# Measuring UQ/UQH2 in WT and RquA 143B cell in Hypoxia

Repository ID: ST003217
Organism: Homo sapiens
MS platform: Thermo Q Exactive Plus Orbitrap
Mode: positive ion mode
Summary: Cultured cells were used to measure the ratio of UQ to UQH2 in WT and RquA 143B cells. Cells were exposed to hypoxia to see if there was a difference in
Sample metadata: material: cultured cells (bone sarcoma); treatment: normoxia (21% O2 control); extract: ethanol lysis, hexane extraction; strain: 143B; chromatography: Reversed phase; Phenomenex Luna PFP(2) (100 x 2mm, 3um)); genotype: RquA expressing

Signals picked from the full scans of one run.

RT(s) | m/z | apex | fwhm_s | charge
297 | 659.659 | 4.6e4 | 7 | -
297 | 865.661 | 4.0e4 | 1 | -
297 | 815.647 | 7.0e4 | 2 | -
297 | 834.222 | 3.8e4 | 3 | -
297 | 767.547 | 3.5e4 | 2 | -
297 | 891.693 | 5.5e4 | 9 | -
297 | 840.727 | 5.5e4 | 3 | 1
297 | 794.705 | 3.7e4 | 1 | -
297 | 807.568 | 3.6e4 | 10 | -
297 | 896.891 | 3.1e4 | 3 | -
297 | 646.609 | 8.4e4 | 2 | -
297 | 870.869 | 3.9e4 | 7 | -
298 | 641.645 | 9.5e4 | 77 | -
298 | 793.572 | 3.2e4 | 4 | -
298 | 714.511 | 3.0e4 | 7 | -
299 | 646.604 | 7.2e4 | 1 | -
299 | 776.661 | 6.1e4 | 1 | -
299 | 668.663 | 4.6e4 | 6 | -
299 | 654.639 | 4.7e4 | 11 | -
300 | 819.592 | 3.1e4 | 5 | -
301 | 617.643 | 1.0e5 | 8 | -
301 | 608.580 | 5.6e4 | 3 | -
301 | 643.664 | 4.4e4 | 13 | -
301 | 866.679 | 3.3e4 | 6 | -
301 | 698.561 | 5.2e4 | 2 | 1
301 | 910.727 | 1.1e5 | 3 | -
302 | 681.484 | 8.4e4 | 18 | -
302 | 912.732 | 4.3e4 | 4 | -
302 | 886.657 | 4.7e4 | 2 | 1
302 | 833.569 | 3.1e4 | 4 | -
302 | 881.713 | 5.3e4 | 3 | 1
302 | 911.732 | 7.9e4 | 3 | -
302 | 609.578 | 4.0e4 | 2 | -
302 | 793.572 | 3.3e4 | 2 | -
302 | 741.529 | 3.3e4 | 5 | -
302 | 653.653 | 4.2e4 | 5 | 1
303 | 701.551 | 3.5e4 | 4 | -
303 | 679.575 | 3.4e4 | 2 | -
303 | 702.531 | 3.2e4 | 14 | -
303 | 669.537 | 3.0e4 | 3 | -
303 | 867.679 | 3.2e4 | 2 | -
303 | 664.641 | 5.5e4 | 4 | 1
303 | 826.544 | 3.3e4 | 1 | -
304 | 793.582 | 3.1e4 | 2 | -
304 | 726.570 | 4.2e4 | 8 | -
304 | 825.666 | 3.6e4 | 7 | -
304 | 815.648 | 7.1e4 | 6 | -
304 | 660.657 | 4.1e4 | 1 | -
305 | 725.552 | 8.6e4 | 13 | -
305 | 685.631 | 7.8e4 | 5 | 1
305 | 738.508 | 3.4e4 | 4 | -
305 | 812.606 | 1.2e5 | 90 | -
305 | 609.582 | 1.2e5 | 3 | -
305 | 798.650 | 9.0e4 | 19 | -
305 | 844.616 | 3.9e4 | 6 | -
305 | 693.562 | 3.6e4 | 10 | -
305 | 723.498 | 3.1e4 | 9 | -
305 | 776.660 | 7.1e4 | 1 | -
305 | 728.524 | 7.1e4 | 11 | 1
305 | 865.672 | 6.0e4 | 10 | -
305 | 842.677 | 5.7e4 | 33 | -
305 | 647.638 | 5.2e4 | 7 | -
305 | 861.678 | 5.2e4 | 3 | -
305 | 767.557 | 4.5e4 | 12 | -
305 | 801.664 | 4.1e4 | 12 | -
305 | 740.543 | 4.0e4 | 4 | -
305 | 791.642 | 3.7e4 | 7 | -
305 | 849.666 | 3.2e4 | 7 | -
305 | 851.673 | 3.2e4 | 7 | -
305 | 739.583 | 3.0e4 | 4 | -
305 | 879.720 | 3.0e4 | 6 | -
306 | 751.558 | 1.2e5 | 5 | -
306 | 874.659 | 9.7e4 | 2 | 1
306 | 664.636 | 4.0e4 | 2 | -
306 | 819.595 | 3.6e4 | 12 | -
306 | 646.631 | 1.2e5 | 8 | -
306 | 864.655 | 8.2e4 | 13 | -
306 | 627.628 | 7.0e4 | 44 | -
306 | 608.572 | 6.6e4 | 11 | -
306 | 897.736 | 5.8e4 | 3 | 1
306 | 848.655 | 4.2e4 | 28 | -
306 | 854.708 | 4.0e4 | 3 | -
306 | 843.668 | 3.5e4 | 9 | -
306 | 846.651 | 3.3e4 | 3 | -
306 | 802.636 | 3.3e4 | 5 | -
306 | 833.570 | 3.0e4 | 4 | -
306 | 660.635 | 5.0e4 | 1 | -
306 | 826.572 | 3.2e4 | 4 | -
306 | 805.583 | 3.1e4 | 3 | -
307 | 832.564 | 4.4e4 | 2 | -
307 | 799.658 | 4.2e4 | 6 | -
307 | 738.509 | 3.2e4 | 20 | -
307 | 740.530 | 3.2e4 | 1 | -
308 | 620.630 | 1.3e5 | 6 | -
308 | 843.679 | 3.4e4 | 1 | -
308 | 848.274 | 3.7e4 | 3 | 1
309 | 864.640 | 5.2e4 | 3 | -
309 | 813.593 | 3.6e4 | 2 | -
309 | 870.880 | 3.0e4 | 2 | -
309 | 621.637 | 5.0e4 | 5 | -
309 | 740.527 | 3.0e4 | 1 | 1
309 | 617.589 | 7.2e4 | 8 | -
309 | 813.616 | 3.4e4 | 4 | -
310 | 666.689 | 1.1e5 | 6 | 1
310 | 680.666 | 3.9e4 | 5 | 1
310 | 874.787 | 3.2e4 | 5 | 1
310 | 866.690 | 4.3e4 | 1 | 1
311 | 865.645 | 3.3e4 | 2 | -
311 | 664.652 | 5.2e4 | 6 | 1
311 | 869.718 | 3.6e4 | 3 | -
311 | 942.749 | 5.0e4 | 3 | 1
311 | 639.657 | 1.6e5 | 6 | -
311 | 947.713 | 3.4e4 | 3 | 1
311 | 826.548 | 3.2e4 | 5 | -
312 | 750.650 | 3.1e4 | 1 | -
312 | 727.566 | 1.4e5 | 5 | 1
312 | 730.577 | 3.2e4 | 1 | -
313 | 893.708 | 4.8e4 | 22 | -
313 | 830.557 | 3.6e4 | 49 | -
313 | 895.720 | 4.1e4 | 7 | -
313 | 919.726 | 3.6e4 | 13 | -
313 | 869.711 | 4.2e4 | 9 | -
313 | 609.574 | 3.0e4 | 2 | -
314 | 894.713 | 3.4e4 | 11 | -
314 | 617.639 | 7.2e4 | 12 | -
314 | 705.130 | 4.3e4 | 3 | -
314 | 896.890 | 3.5e4 | 3 | -
314 | 603.623 | 3.0e4 | 8 | -
314 | 688.601 | 1.3e5 | 4 | 1
314 | 661.669 | 7.0e4 | 6 | -
314 | 800.640 | 5.2e4 | 2 | -
314 | 766.560 | 6.9e4 | 29 | -
314 | 843.700 | 5.4e4 | 9 | -
314 | 801.666 | 3.7e4 | 24 | -
314 | 743.555 | 5.0e4 | 6 | -
314 | 825.669 | 3.5e4 | 17 | -
314 | 695.701 | 3.8e4 | 5 | 1
315 | 728.541 | 6.4e4 | 1 | -
315 | 832.571 | 5.5e4 | 76 | -
315 | 813.612 | 4.1e4 | 1 | -
315 | 826.561 | 3.5e4 | 1 | -
315 | 650.417 | 3.0e4 | 4 | -
315 | 753.561 | 7.2e4 | 10 | -
315 | 726.594 | 5.3e4 | 1 | -
315 | 799.667 | 3.4e4 | 5 | -
315 | 776.636 | 6.0e4 | 13 | -
315 | 850.671 | 3.9e4 | 11 | -
316 | 629.380 | 3.6e4 | 4 | -
316 | 895.719 | 3.9e4 | 10 | -
316 | 781.589 | 5.3e4 | 2 | -
316 | 743.565 | 4.1e4 | 2 | -
316 | 834.592 | 3.7e4 | 4 | -
316 | 603.622 | 3.1e4 | 8 | -
317 | 628.377 | 8.5e4 | 4 | -
317 | 621.641 | 3.6e4 | 4 | -
317 | 826.576 | 3.4e4 | 2 | -
317 | 844.603 | 3.1e4 | 7 | -
318 | 743.573 | 3.8e4 | 7 | -
318 | 802.637 | 3.8e4 | 6 | -
318 | 896.883 | 3.8e4 | 1 | -
318 | 819.592 | 3.4e4 | 10 | -
318 | 800.658 | 6.9e4 | 2 | -
318 | 863.686 | 5.4e4 | 25 | -
318 | 882.735 | 5.1e4 | 4 | 1
318 | 835.699 | 4.3e4 | 4 | -
318 | 791.642 | 3.0e4 | 1 | -
318 | 903.663 | 3.0e4 | 1 | 1
319 | 799.662 | 3.2e4 | 3 | -
319 | 672.500 | 3.2e4 | 4 | -
319 | 608.572 | 4.7e4 | 2 | -
319 | 870.877 | 3.7e4 | 11 | -
319 | 793.579 | 3.7e4 | 20 | -
320 | 815.644 | 5.9e4 | 2 | -
320 | 800.661 | 5.4e4 | 4 | -
320 | 643.663 | 4.4e4 | 21 | -
320 | 843.688 | 3.6e4 | 8 | -
320 | 698.630 | 3.5e4 | 1 | -
321 | 679.680 | 3.7e4 | 6 | -
321 | 834.596 | 3.4e4 | 4 | -
321 | 698.616 | 4.6e4 | 4 | -
321 | 826.548 | 3.2e4 | 2 | -
323 | 878.703 | 1.3e5 | 3 | -
323 | 800.641 | 5.1e4 | 2 | -
323 | 826.550 | 3.5e4 | 3 | -
323 | 834.584 | 3.2e4 | 1 | -
323 | 879.709 | 8.7e4 | 4 | 1
323 | 866.686 | 3.4e4 | 1 | 1
323 | 798.528 | 3.4e4 | 3 | -
323 | 636.638 | 3.1e4 | 8 | -
324 | 776.638 | 5.0e4 | 5 | -
324 | 932.709 | 5.0e4 | 3 | 1
324 | 834.680 | 6.4e4 | 10 | -
324 | 835.670 | 4.3e4 | 5 | -
324 | 798.627 | 6.6e4 | 3 | -
324 | 603.527 | 4.4e4 | 14 | -
324 | 835.697 | 4.9e4 | 4 | -
324 | 666.681 | 4.1e4 | 15 | -
324 | 730.581 | 4.0e4 | 6 | 1
324 | 738.504 | 3.0e4 | 1 | -
325 | 867.803 | 3.5e4 | 3 | -
325 | 687.648 | 3.4e4 | 4 | -
326 | 866.769 | 6.4e4 | 5 | 1
326 | 686.645 | 6.0e4 | 6 | -
326 | 629.632 | 1.1e5 | 19 | -
326 | 871.734 | 1.1e5 | 7 | 1
326 | 622.655 | 7.6e4 | 4 | 1
326 | 776.664 | 5.4e4 | 3 | -
326 | 649.645 | 4.3e4 | 6 | -
326 | 819.590 | 3.3e4 | 8 | -
326 | 693.564 | 3.3e4 | 7 | -
326 | 791.638 | 3.1e4 | 1 | -
326 | 887.708 | 4.9e4 | 4 | 1
326 | 833.577 | 3.1e4 | 14 | -
326 | 798.648 | 7.4e4 | 19 | -
326 | 638.638 | 7.1e4 | 6 | -
326 | 800.664 | 5.9e4 | 10 | -
326 | 807.576 | 3.0e4 | 5 | -
327 | 826.578 | 4.2e4 | 3 | -
327 | 600.458 | 5.6e4 | 4 | -
327 | 767.569 | 3.3e4 | 16 | -
328 | 620.637 | 4.1e4 | 6 | -
328 | 602.619 | 1.1e5 | 33 | 1
328 | 898.746 | 5.3e4 | 12 | -
329 | 892.822 | 4.9e4 | 9 | -
329 | 870.870 | 4.0e4 | 4 | -
329 | 624.611 | 3.5e4 | 2 | -
329 | 897.741 | 7.2e4 | 12 | -
329 | 923.766 | 3.6e4 | 12 | -
329 | 743.575 | 3.4e4 | 69 | -
329 | 815.640 | 7.1e4 | 20 | -
329 | 826.551 | 4.1e4 | 3 | -
329 | 896.900 | 3.8e4 | 42 | -
329 | 776.553 | 3.0e4 | 3 | -
329 | 813.596 | 4.7e4 | 17 | -
329 | 711.575 | 3.0e4 | 5 | 1
329 | 738.507 | 3.0e4 | 11 | -
330 | 701.549 | 3.0e4 | 5 | -
331 | 870.865 | 3.3e4 | 1 | -
331 | 714.513 | 3.0e4 | 24 | -
331 | 864.664 | 5.0e4 | 2 | -
331 | 896.719 | 3.3e4 | 3 | -
332 | 826.549 | 3.2e4 | 2 | -
332 | 638.640 | 6.3e4 | 2 | -
333 | 869.711 | 3.7e4 | 6 | -
333 | 863.687 | 3.7e4 | 2 | -
334 | 646.637 | 5.9e4 | 19 | -
334 | 799.658 | 3.0e4 | 5 | -
334 | 621.633 | 4.0e4 | 8 | -
334 | 819.591 | 3.4e4 | 12 | -
334 | 921.753 | 3.3e4 | 7 | -
335 | 895.719 | 5.0e4 | 15 | 1
335 | 870.865 | 4.0e4 | 10 | -
335 | 826.552 | 3.6e4 | 2 | -
335 | 624.607 | 3.5e4 | 7 | -
335 | 767.570 | 2.9e4 | 5 | -
335 | 793.582 | 3.6e4 | 12 | -
335 | 791.627 | 3.0e4 | 24 | -
335 | 843.691 | 3.5e4 | 4 | -
335 | 729.521 | 3.1e4 | 5 | -
336 | 663.685 | 5.0e4 | 9 | -
336 | 643.649 | 4.1e4 | 7 | -
337 | 638.675 | 7.2e4 | 3 | -
337 | 700.660 | 1.3e5 | 6 | 1
337 | 800.661 | 6.1e4 | 11 | -
337 | 920.752 | 3.1e4 | 5 | -
337 | 802.616 | 3.0e4 | 4 | -
337 | 846.627 | 3.0e4 | 6 | -
337 | 642.658 | 1.1e5 | 52 | -
337 | 781.582 | 6.3e4 | 54 | -
337 | 844.614 | 4.1e4 | 19 | 1
337 | 607.633 | 3.5e4 | 7 | -
337 | 826.578 | 3.2e4 | 2 | -
338 | 680.683 | 5.6e4 | 7 | -
338 | 835.665 | 3.1e4 | 6 | -
338 | 899.741 | 3.0e4 | 1 | -
338 | 617.644 | 1.1e5 | 31 | -
338 | 644.502 | 4.6e4 | 2 | 1
338 | 834.596 | 4.1e4 | 17 | -
338 | 925.742 | 3.3e4 | 3 | -
338 | 714.511 | 3.2e4 | 10 | -
339 | 852.712 | 1.5e5 | 5 | -
339 | 848.422 | 3.8e4 | 4 | 1
339 | 726.570 | 3.3e4 | 47 | -
339 | 826.553 | 3.1e4 | 2 | -
339 | 870.676 | 1.4e5 | 4 | 1
339 | 766.572 | 5.9e4 | 2 | 1
339 | 925.763 | 3.8e4 | 1 | -
339 | 712.570 | 3.1e4 | 5 | 1
339 | 656.504 | 5.9e4 | 4 | -
339 | 657.508 | 4.6e4 | 3 | -
339 | 849.032 | 4.4e4 | 4 | 1
339 | 848.964 | 3.2e4 | 3 | -
339 | 848.353 | 5.1e4 | 4 | 1
339 | 813.600 | 4.5e4 | 10 | -
339 | 698.554 | 4.4e4 | 4 | 1
339 | 630.495 | 3.6e4 | 3 | 1
339 | 853.718 | 3.5e4 | 5 | -
339 | 724.552 | 3.1e4 | 2 | -
339 | 753.549 | 3.8e4 | 14 | -
339 | 644.513 | 4.4e4 | 1 | -
339 | 740.529 | 3.6e4 | 27 | -
339 | 847.687 | 3.6e4 | 4 | -
339 | 862.662 | 3.1e4 | 3 | -
340 | 644.500 | 4.0e4 | 2 | -
340 | 788.883 | 3.2e4 | 1 | -
340 | 779.578 | 4.3e4 | 3 | -
340 | 925.778 | 3.8e4 | 5 | -
340 | 607.635 | 3.1e4 | 2 | -
342 | 863.680 | 4.8e4 | 6 | -
342 | 801.668 | 3.1e4 | 10 | -
342 | 776.638 | 5.9e4 | 42 | -
342 | 644.634 | 3.8e4 | 6 | -
342 | 874.792 | 3.3e4 | 1 | -
342 | 603.619 | 3.2e4 | 7 | -
342 | 917.694 | 3.0e4 | 2 | -
342 | 608.575 | 7.7e4 | 15 | -
342 | 899.761 | 7.0e4 | 8 | 1
342 | 638.637 | 6.8e4 | 9 | -
342 | 834.576 | 5.3e4 | 3 | -
342 | 896.730 | 5.1e4 | 3 | -
342 | 897.738 | 4.9e4 | 4 | -
342 | 603.527 | 4.5e4 | 15 | -
342 | 843.679 | 3.5e4 | 19 | -
342 | 693.563 | 3.3e4 | 11 | -
342 | 788.901 | 3.1e4 | 15 | -
342 | 798.529 | 3.1e4 | 8 | -
342 | 901.736 | 3.0e4 | 5 | -
343 | 709.529 | 3.1e4 | 1 | -
344 | 892.556 | 8.6e4 | 5 | 1
344 | 815.636 | 6.2e4 | 4 | -
344 | 908.533 | 3.3e4 | 4 | -
345 | 800.663 | 6.0e4 | 11 | -
345 | 624.609 | 4.2e4 | 4 | -
345 | 826.574 | 3.1e4 | 2 | -
345 | 766.561 | 6.2e4 | 16 | -
345 | 865.654 | 4.3e4 | 14 | -
345 | 826.552 | 3.6e4 | 3 | -
345 | 844.616 | 3.1e4 | 1 | -
346 | 798.653 | 7.1e4 | 9 | 1
346 | 709.550 | 7.9e4 | 5 | -
347 | 687.570 | 3.0e4 | 5 | -
347 | 815.638 | 5.7e4 | 3 | -
347 | 710.558 | 4.1e4 | 4 | -
347 | 644.636 | 3.8e4 | 19 | -
347 | 840.542 | 3.7e4 | 16 | -
347 | 804.579 | 5.5e4 | 75 | -
347 | 807.577 | 3.1e4 | 24 | -
347 | 896.884 | 3.1e4 | 14 | 1
348 | 813.610 | 5.2e4 | 13 | -
348 | 639.646 | 3.0e4 | 11 | -
348 | 607.634 | 3.1e4 | 18 | -
349 | 605.621 | 4.8e4 | 2 | -
349 | 840.529 | 4.1e4 | 1 | -
349 | 767.567 | 3.0e4 | 5 | -
349 | 815.640 | 6.1e4 | 7 | -
349 | 806.575 | 5.4e4 | 9 | -
350 | 842.658 | 4.3e4 | 2 | -
350 | 624.607 | 3.5e4 | 9 | -
351 | 824.664 | 7.3e4 | 22 | -
351 | 826.548 | 4.8e4 | 4 | -
351 | 891.687 | 3.6e4 | 10 | 1
351 | 896.752 | 3.5e4 | 9 | -
351 | 874.786 | 3.4e4 | 12 | -
351 | 656.639 | 3.4e4 | 1 | -
351 | 860.610 | 3.2e4 | 17 | -
351 | 680.691 | 5.4e4 | 8 | 1
351 | 842.681 | 5.2e4 | 10 | -
351 | 605.606 | 4.9e4 | 5 | -
351 | 740.530 | 3.7e4 | 38 | -
352 | 798.629 | 7.8e4 | 32 | -
352 | 638.638 | 7.0e4 | 4 | -
353 | 897.735 | 4.2e4 | 12 | -
353 | 896.727 | 3.1e4 | 1 | -
353 | 753.549 | 3.5e4 | 4 | -
354 | 646.634 | 4.3e4 | 23 | 1
354 | 826.575 | 3.3e4 | 2 | 1
354 | 801.665 | 3.1e4 | 9 | -
355 | 896.909 | 3.4e4 | 5 | -
356 | 790.622 | 8.3e4 | 3 | -
356 | 901.637 | 8.9e4 | 5 | 1
357 | 815.652 | 4.8e4 | 1 | -
357 | 737.553 | 3.0e4 | 7 | -
358 | 793.585 | 3.7e4 | 28 | -
358 | 870.876 | 3.7e4 | 19 | -
358 | 638.636 | 6.6e4 | 13 | 1
358 | 766.562 | 6.0e4 | 4 | -
358 | 779.568 | 5.4e4 | 34 | -
358 | 643.663 | 4.8e4 | 19 | -
358 | 834.579 | 4.6e4 | 26 | -
358 | 806.574 | 4.6e4 | 37 | -
358 | 826.550 | 4.3e4 | 8 | -
358 | 830.559 | 3.8e4 | 24 | -
358 | 801.667 | 3.7e4 | 5 | -
358 | 805.584 | 3.4e4 | 8 | -
358 | 788.899 | 3.3e4 | 8 | -
358 | 753.548 | 3.3e4 | 6 | -
358 | 798.532 | 3.2e4 | 3 | -
358 | 800.548 | 3.2e4 | 3 | -
358 | 802.615 | 3.2e4 | 1 | -
358 | 776.553 | 3.2e4 | 23 | -
